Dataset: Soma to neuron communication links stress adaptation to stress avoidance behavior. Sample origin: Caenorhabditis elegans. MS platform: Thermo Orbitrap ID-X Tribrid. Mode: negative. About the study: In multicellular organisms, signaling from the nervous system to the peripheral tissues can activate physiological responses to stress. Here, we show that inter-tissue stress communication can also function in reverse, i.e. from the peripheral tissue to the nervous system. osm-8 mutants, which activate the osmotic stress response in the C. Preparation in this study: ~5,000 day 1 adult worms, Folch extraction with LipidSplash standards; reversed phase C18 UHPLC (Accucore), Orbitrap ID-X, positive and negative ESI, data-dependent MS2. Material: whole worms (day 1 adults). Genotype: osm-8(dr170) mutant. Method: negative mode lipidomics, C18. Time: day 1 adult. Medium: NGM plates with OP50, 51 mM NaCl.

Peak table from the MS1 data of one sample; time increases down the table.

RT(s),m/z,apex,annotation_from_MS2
39,265.1479,1.0e6,
39,314.0801,4.8e5,
39,473.2828,4.4e5,
41,274.0390,4.8e5,
42,449.1734,5.3e5,
44,305.0230,1.5e6,
45,303.0849,1.1e6,
45,338.1244,1.1e6,C16H20NO7-
45,387.0258,9.1e5,
45,278.1033,7.0e5,
47,351.2034,4.2e5,
47,297.1343,2.9e5,
47,346.1955,2.7e5,
51,299.0263,2.0e6,
51,457.1614,8.6e5,
51,279.1237,4.6e5,C15H19O5-
51,274.1812,4.0e5,
51,300.0255,3.9e5,
51,271.1914,3.7e5,C15H27O4-
51,253.1444,3.4e5,
56,293.0702,1.7e6,
57,358.9929,3.7e5,
59,309.1706,5.1e5,C17H25O5-
59,465.2347,3.0e5,
60,373.0449,1.0e6,
62,277.1444,3.9e5,C16H21O4-
62,317.1393,3.8e5,
65,265.1478,2.6e6,
66,293.1756,2.6e6,
66,374.2445,2.1e6,
66,434.2656,1.3e6,
66,422.2311,3.7e5,
66,437.2399,3.2e5,
66,391.1971,3.1e5,C18H31O9-
68,473.2002,2.9e5,
69,261.1495,7.7e5,
69,263.1651,2.7e5,C16H23O3-
71,473.2179,8.8e7,
71,367.0887,1.4e6,
71,459.2022,1.3e6,C25H31O8-
71,333.1554,5.2e5,C15H25O8-
71,289.1293,4.2e5,C13H21O7-
71,287.1863,4.1e5,
71,433.2075,3.2e5,
71,387.2022,3.0e5,
71,535.2331,3.0e5,
73,445.1994,1.4e6,C21H34O8P-
73,449.1733,1.1e6,
73,309.1194,8.2e5,
73,473.2399,6.7e5,
73,887.4208,5.5e5,
73,433.0117,4.9e5,
73,317.1604,4.7e5,C15H25O7-
73,489.2127,3.8e5,
73,448.1740,3.3e5,
73,311.2226,3.1e5,
73,375.2021,2.8e5,
74,371.0473,3.0e5,
77,436.2467,3.5e5,
82,293.1245,2.0e6,
83,265.1478,4.0e6,
88,359.0472,4.8e5,
88,299.0263,3.4e5,
91,293.1393,6.6e5,
97,361.1324,7.2e5,
100,353.0910,5.2e5,
108,314.2335,3.0e5,C17H32NO4-
109,271.2277,3.3e5,
111,498.2623,1.0e6,LPE 20:5; C25H42NO7P [M-H]-
111,600.3304,9.2e5,C30H51NO9P-
112,269.2121,5.9e5,C16H29O3-
114,323.1170,7.2e5,
114,383.1380,3.7e5,
118,576.3304,3.1e5,
127,293.1792,8.5e5,
129,328.2492,1.5e6,C18H34NO4-
132,473.2829,3.1e5,
133,373.0448,7.9e5,
135,435.1512,3.7e5,
135,602.3460,2.9e5,
140,307.1221,2.0e6,
140,291.0908,2.9e5,
143,500.2779,4.0e5,
144,540.3304,3.7e5,
149,476.2778,2.1e6,LPE 18:2; C23H44NO7P [M-H]-
149,354.2646,2.7e5,C20H36NO4-
150,578.3460,7.0e5,
152,438.2623,3.0e5,
156,506.2884,3.7e5,C24H45NO8P-
161,271.2277,4.8e5,
164,342.2646,2.0e6,C19H36NO4-
168,464.2779,1.6e6,
170,502.2936,6.7e5,LPE 20:3; C25H46NO7P [M-H]-
170,299.2590,4.8e5,
171,566.3461,2.2e6,C27H53NO9P-
171,536.2991,8.4e5,
171,604.3618,3.3e5,
173,362.1902,5.9e5,
175,435.1513,8.9e5,
175,264.1604,6.2e5,
176,439.2851,1.4e6,
178,301.1661,1.4e7,
178,361.1869,7.1e6,C17H29O8-
178,302.1653,8.2e5,
178,347.1712,5.0e5,C16H27O8-
179,634.3723,2.8e5,
181,473.2825,1.2e6,
181,464.2780,1.0e6,LPE 17:1; C22H44NO7P [M-H]-
184,435.2749,4.2e5,C25H39O6-
191,427.1098,4.5e5,
193,314.2700,1.3e6,C18H36NO3-
193,560.2967,4.2e5,
193,356.2803,4.1e5,
194,478.2936,1.6e7,C23H45NO7P-
194,374.2909,1.5e6,C20H40NO5-
196,275.2015,9.9e5,
197,587.4057,1.1e7,
197,580.3618,2.5e6,
197,452.2779,1.5e6,LPE 16:0; C21H44NO7P [M-H]-
197,441.2029,7.9e5,
197,586.3994,7.2e5,
199,669.4084,3.0e5,
200,299.2015,1.2e6,
205,678.3981,4.5e5,
206,478.2935,5.9e6,
206,485.3375,4.4e6,
206,484.3310,3.0e5,
208,506.2885,2.2e6,C24H45NO8P-
209,475.3273,2.7e6,C25H47O8-
209,504.3092,4.0e5,LPE 20:2; C25H48NO7P [M-H]-
211,421.1537,6.5e5,
211,251.2015,6.0e5,
211,568.3618,4.7e5,
213,509.1701,3.2e5,
213,327.2540,2.9e5,C19H35O4-
216,451.2006,3.9e5,
216,391.1794,2.9e5,
216,648.3879,2.8e5,
217,301.2173,5.2e7,
217,466.2937,2.6e6,LPE 17:0; C22H46NO7P [M-H]-
217,383.2201,1.3e6,
217,257.2274,1.1e6,
217,339.2902,6.2e5,C21H39O3-
217,704.4137,3.3e5,
219,404.3015,1.7e6,C21H42NO6-
219,312.2543,1.3e6,C18H34NO3-
219,344.2804,4.4e5,C19H38NO4-
219,369.3007,3.4e5,C22H41O4-
220,748.4398,3.1e5,
222,297.2434,9.7e5,C18H33O3-
223,299.2591,5.9e5,
223,289.2173,2.8e5,
225,695.3114,6.3e6,
225,411.3476,3.3e5,C25H47O4-
225,698.2860,3.0e5,
225,720.4452,2.8e5,
226,277.2172,6.0e6,C18H29O2-
226,503.2139,4.1e5,
228,341.2695,4.2e6,C20H37O4-
228,594.3775,2.7e6,C29H57NO9P-
228,358.2960,2.8e5,C20H40NO4-
231,692.4139,5.0e5,
231,265.2172,4.3e5,
232,369.2432,3.3e5,
234,441.1075,2.8e5,
235,492.3092,1.9e6,
235,381.3371,7.3e5,
237,303.2329,8.9e6,C20H32O2 [M-H]-
237,509.1701,3.4e5,
237,385.2357,2.7e5,
240,431.3163,4.2e5,C27H43O4-
240,461.3117,3.2e5,C24H45O8-
240,582.3776,2.7e5,
241,253.2172,3.5e6,
241,506.3250,2.8e5,
243,301.2172,4.0e5,
245,435.1514,3.0e5,
245,401.2905,2.8e5,C22H41O6-
246,375.1846,3.5e6,
246,489.3430,1.6e6,
246,452.3143,2.9e5,
246,376.1842,2.8e5,
246,524.3356,2.8e5,
248,480.3093,4.1e6,
255,279.2329,1.4e7,
255,361.2357,3.8e5,
257,389.2906,9.2e5,C21H41O6-
258,478.3300,7.6e5,C24H49NO6P-
263,422.3502,3.3e6,
263,415.3063,5.5e5,C23H43O6-
266,503.2140,1.2e6,
266,359.1533,3.6e5,
269,464.3144,3.7e6,C23H47NO6P-
270,305.2486,8.6e6,
270,396.2177,1.9e6,
275,466.3301,4.1e6,
277,267.2330,1.7e7,
277,349.2357,5.5e5,
278,351.2327,9.6e5,
281,313.0784,3.2e5,
281,943.3732,3.2e5,
286,303.2329,2.8e5,
290,495.1725,6.7e5,
290,423.3841,4.7e5,
292,337.2360,3.4e6,
292,255.2257,1.3e6,
292,255.2418,9.9e5,
292,255.2209,5.1e5,
292,273.0979,4.8e5,C12H17O7-
292,329.1606,4.4e5,
293,255.2329,1.9e8,
293,511.4729,1.3e6,C32H63O4-
293,419.2388,5.0e5,
293,299.1499,3.9e5,
293,345.1552,3.8e5,C16H25O8-
293,433.1126,3.0e5,
293,403.1970,2.9e5,C19H31O9-
298,489.3431,3.6e5,
298,281.2601,3.3e5,
299,281.2487,4.2e7,
299,363.2515,1.3e6,C20H36NaO4-
302,429.3219,3.3e5,C24H45O6-
307,508.3406,7.5e5,LPE 20:0; C25H52NO7P [M-H]-
315,307.2642,1.1e6,
319,269.2486,4.3e6,
322,417.3219,4.6e6,
331,269.2486,2.9e6,
334,295.2642,1.1e6,
334,860.5650,2.8e5,
336,813.4704,9.9e5,PG 40:10; C46H71O10P [M-H]-
345,522.3562,2.8e5,LPE 21:0; C26H54NO7P [M-H]-
350,295.2643,1.6e7,
351,377.2671,5.0e5,C21H38NaO4-
356,789.4705,2.9e5,PG 38:8; C44H71O10P [M-H]-
357,874.5804,3.2e5,
363,443.2473,1.8e7,
363,506.2429,3.8e5,
363,479.2236,3.5e5,
363,525.2501,3.3e5,
366,858.5277,1.1e6,PC 38:9; C46H74NO8P [M+CH3COO]-
374,283.2564,1.4e6,
377,283.2642,1.5e8,
377,365.2670,3.9e6,
377,567.5355,1.9e6,C36H71O4-
377,589.5174,5.9e5,C36H70NaO4-
377,447.2701,5.0e5,
378,309.2797,7.7e5,
383,815.4861,3.7e5,
389,834.5286,3.7e5,PC 36:7; C44H74NO8P [M+CH3COO]-
389,409.3685,3.0e5,
389,536.3721,2.8e5,LPE 22:0; C27H56NO7P [M-H]-
395,966.5466,4.8e5,
397,884.5436,9.0e6,PC 40:10; C48H76NO8P [M+CH3COO]-
400,791.4862,3.7e5,PG 38:7; C44H73O10P [M-H]-
401,538.4112,5.6e6,
401,620.4141,2.8e5,
407,564.3442,4.4e6,
407,346.1770,1.7e6,
407,517.2660,4.1e5,
410,297.2799,6.8e5,
421,782.4759,3.6e5,PE 40:10; C45H70NO8P [M-H]-
424,860.5435,4.0e6,PC 38:8; C46H76NO8P [M+CH3COO]-
424,942.5464,3.1e5,
426,822.5283,3.2e5,PC 35:6; C43H74NO8P [M+CH3COO]-
432,848.5436,3.3e5,PC 37:7; C45H76NO8P [M+CH3COO]-
433,563.2352,4.8e5,
435,425.3634,1.8e6,C26H49O4-
438,886.5592,3.7e6,PC 40:9; C48H78NO8P [M+CH3COO]-
438,779.4860,5.6e5,PG 37:6; C43H73O10P [M-H]-
439,968.5619,3.5e5,
441,855.5017,3.6e5,PI 36:5; C45H77O13P [M-H]-
446,881.5173,2.6e6,PI 38:6; C47H79O13P [M-H]-
447,810.5284,7.3e5,PC 34:5; C42H74NO8P [M+CH3COO]-
450,409.3110,9.1e5,
452,758.4759,3.8e5,PE 38:8; C43H70NO8P [M-H]-
458,836.5437,1.8e6,PC 36:6; C44H76NO8P [M+CH3COO]-
461,886.5593,4.1e6,PC 40:9; C48H78NO8P [M+CH3COO]-
461,968.5623,3.0e5,
468,784.4917,3.8e5,PE 40:9; C45H72NO8P [M-H]-
468,790.5022,2.8e5,
470,793.5017,1.5e6,
479,944.5620,3.7e5,
482,862.5592,5.6e6,PC 38:7; C46H78NO8P [M+CH3COO]-
484,888.5749,5.3e5,PC 40:8; C48H80NO8P [M+CH3COO]-
485,794.4968,3.2e5,
485,774.5283,3.2e5,PC 31:2; C39H74NO8P [M+CH3COO]-
487,824.5439,2.8e6,PC 35:5; C43H76NO8P [M+CH3COO]-
488,820.5125,7.4e5,C45H75NO10P-
488,337.3112,4.5e5,
490,311.2955,4.0e6,
490,812.5440,5.4e5,
494,869.5174,4.5e5,PI 37:5; C46H79O13P [M-H]-
496,437.3997,7.2e5,
497,382.3324,4.7e5,
510,888.5748,3.6e6,PC 40:8; C48H80NO8P [M+CH3COO]-
511,970.5776,3.2e5,
514,760.4914,6.7e5,PE 38:7; C43H72NO8P [M-H]-
516,566.4425,3.3e6,
517,895.5331,1.1e6,PI 39:6; C48H81O13P [M-H]-
517,800.5440,6.5e5,PC 33:3; C41H76NO8P [M+CH3COO]-
519,722.4762,3.2e5,PE 35:5; C40H70NO8P [M-H]-
520,757.5019,2.7e5,PG 35:3; C41H75O10P [M-H]-
523,808.5126,4.3e5,
525,838.5593,1.1e6,PC 36:5; C44H78NO8P [M+CH3COO]-
525,788.5441,5.4e5,PC 32:2; C40H76NO8P [M+CH3COO]-
528,707.4864,5.7e5,
529,864.5748,1.5e6,PC 38:6; C46H80NO8P [M+CH3COO]-
532,850.5593,6.7e6,PC 37:6; C45H78NO8P [M+CH3COO]-
534,747.5654,3.9e5,
534,932.5624,3.5e5,
535,888.5748,4.4e5,PC 40:8; C48H80NO8P [M+CH3COO]-
545,807.5175,7.0e5,PG 39:6; C45H77O10P [M-H]-
545,786.5071,3.5e5,PE 40:8; C45H74NO8P [M-H]-
548,826.5597,1.1e6,
552,814.5598,1.2e6,PC 34:3; C42H78NO8P [M+CH3COO]-
552,776.5441,3.1e5,
554,883.5331,5.9e6,
554,965.5360,3.6e5,
557,453.3948,5.4e5,C28H53O4-
558,771.5175,4.4e5,
560,325.3112,1.1e6,
560,736.4919,2.7e5,PE 36:5; C41H72NO8P [M-H]-
561,629.5361,4.9e5,
561,788.5441,4.9e5,PC 32:2; C40H76NO8P [M+CH3COO]-
563,890.5907,7.9e5,PC 40:7; C48H82NO8P [M+CH3COO]-
566,826.5597,1.7e6,
567,838.5594,1.4e6,PC 36:5; C44H78NO8P [M+CH3COO]-
567,748.4916,6.7e5,PE 37:6; C42H72NO8P [M-H]-
570,417.2128,2.8e5,C20H33O9-
572,864.5750,1.2e7,PC 38:6; C46H80NO8P [M+CH3COO]-
572,946.5778,4.0e5,
573,814.5597,5.0e5,PC 34:3; C42H78NO8P [M+CH3COO]-
580,792.5181,3.5e5,
581,740.5461,9.9e6,
581,798.5284,4.1e5,
583,802.5598,1.3e6,PC 33:2; C41H78NO8P [M+CH3COO]-
583,739.5399,6.0e5,
583,822.5492,3.2e5,
584,852.5751,1.6e6,PC 37:5; C45H80NO8P [M+CH3COO]-
590,776.5443,4.1e5,PC 31:1; C39H76NO8P [M+CH3COO]-
590,712.4919,3.4e5,PE 34:3; C39H72NO8P [M-H]-
592,772.5128,3.4e5,
595,890.5908,9.4e5,PC 40:7; C48H82NO8P [M+CH3COO]-
602,724.4920,3.7e5,PE 35:4; C40H72NO8P [M-H]-
605,736.4920,3.9e6,
605,802.5598,2.3e6,PC 33:2; C41H78NO8P [M+CH3COO]-
605,822.5283,8.0e5,C45H77NO10P-
607,756.5180,3.5e5,
608,840.5750,2.3e6,
608,759.5175,9.2e5,PG 35:2; C41H77O10P [M-H]-
608,648.3243,4.4e5,
610,585.3289,1.6e7,
610,762.5073,7.2e6,
610,844.5101,3.2e5,
616,852.5751,2.3e6,PC 37:5; C45H80NO8P [M+CH3COO]-
616,861.5488,5.0e5,PI 36:2; C45H83O13P [M-H]-
618,719.4889,1.2e6,
618,828.5754,9.0e5,PC 35:3; C43H80NO8P [M+CH3COO]-
619,750.5072,4.2e5,PE 37:5; C42H74NO8P [M-H]-
621,700.4919,4.7e5,PE 33:2; C38H72NO8P [M-H]-
625,313.0785,3.3e5,
627,866.5907,3.9e6,PC 38:5; C46H82NO8P [M+CH3COO]-
627,948.5935,3.3e5,
628,738.5078,3.4e5,PE 36:4; C41H74NO8P [M-H]-
630,674.4763,5.8e5,PE 31:1; C36H70NO8P [M-H]-
633,786.5283,5.8e5,
636,828.5753,5.3e6,
636,339.3266,2.4e6,
636,790.5598,1.4e6,PC 32:1; C40H78NO8P [M+CH3COO]-
637,885.5486,3.4e5,
639,796.6530,4.1e6,
643,712.4919,1.0e6,PE 34:3; C39H72NO8P [M-H]-
643,744.5182,2.9e5,
645,700.4919,1.0e6,PE 33:2; C38H72NO8P [M-H]-
645,747.5177,4.0e5,PG 34:1; C40H77O10P [M-H]-
648,738.5076,1.4e6,PE 36:4; C41H74NO8P [M-H]-
648,770.5335,6.5e5,
650,816.5754,2.8e6,PC 34:2; C42H80NO8P [M+CH3COO]-
650,773.5331,1.3e6,PG 36:2; C42H79O10P [M-H]-
651,892.6062,3.5e5,PC 40:6; C48H84NO8P [M+CH3COO]-
654,750.5073,4.3e6,PE 37:5; C42H74NO8P [M-H]-
654,832.5103,2.8e5,
657,726.5075,2.8e5,PE 35:3; C40H74NO8P [M-H]-
662,866.5906,1.8e6,PC 38:5; C46H82NO8P [M+CH3COO]-
663,806.5335,3.9e5,
663,700.3237,3.2e5,
666,878.5905,6.8e6,PC 39:6; C47H82NO8P [M+CH3COO]-
666,764.5229,1.0e6,PE 38:5; C43H76NO8P [M-H]-
666,960.5934,3.8e5,
672,774.5283,6.2e5,
675,854.5907,1.5e6,PC 37:4; C45H82NO8P [M+CH3COO]-
675,800.5440,1.2e6,
677,816.5754,1.3e6,PC 34:2; C42H80NO8P [M+CH3COO]-
677,726.5076,1.0e6,PE 35:3; C40H74NO8P [M-H]-
679,750.5073,1.8e6,PE 37:5; C42H74NO8P [M-H]-
680,688.4919,1.5e6,
682,842.5907,6.3e6,
683,924.5938,3.8e5,
683,721.5047,3.1e5,
685,804.5754,1.6e6,
